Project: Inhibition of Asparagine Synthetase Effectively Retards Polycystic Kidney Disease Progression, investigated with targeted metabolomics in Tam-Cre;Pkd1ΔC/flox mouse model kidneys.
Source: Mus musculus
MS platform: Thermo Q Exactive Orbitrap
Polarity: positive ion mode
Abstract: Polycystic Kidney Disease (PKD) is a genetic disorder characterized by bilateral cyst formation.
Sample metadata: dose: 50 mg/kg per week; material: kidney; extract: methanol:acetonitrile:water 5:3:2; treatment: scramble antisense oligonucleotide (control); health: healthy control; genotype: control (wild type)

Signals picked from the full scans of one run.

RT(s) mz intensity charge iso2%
213 83.061 4.9e6 - -
213 124.087 4.8e6 - -
214 81.045 3.9e6 - -
214 778.231 1.9e6 1 20
214 80.050 1.3e7 - -
214 776.233 3.8e6 - -
214 85.076 6.0e6 - -
215 80.050 1.3e7 - -
215 777.233 2.7e6 - -
216 124.087 4.6e6 - -
216 80.050 1.1e7 - -
216 113.071 4.0e6 - -
216 81.045 3.7e6 - -
217 80.050 1.6e7 - -
217 80.050 1.3e7 - -
217 80.050 1.4e7 - -
218 81.045 4.5e6 - -
218 85.076 7.4e6 - -
218 83.061 7.1e6 - -
218 113.071 5.2e6 1 -
218 140.082 1.9e6 - -
219 81.045 5.4e6 - -
220 80.050 1.5e7 - -
221 85.076 6.4e6 - -
221 99.055 4.0e6 1 -
221 83.061 7.0e6 - -
222 81.045 4.6e6 - -
222 80.050 1.5e7 - -
223 83.061 5.6e6 - -
223 80.050 1.6e7 - -
223 80.050 2.2e7 - -
225 124.087 4.1e6 - -
225 144.982 3.6e6 1 46
226 814.573 2.3e6 1 -
226 804.552 2.0e6 1 -
226 247.167 8.8e6 1 -
226 782.569 7.3e6 1 -
226 792.590 7.1e6 1 12
226 758.570 4.6e6 1 -
226 810.601 4.5e6 1 15
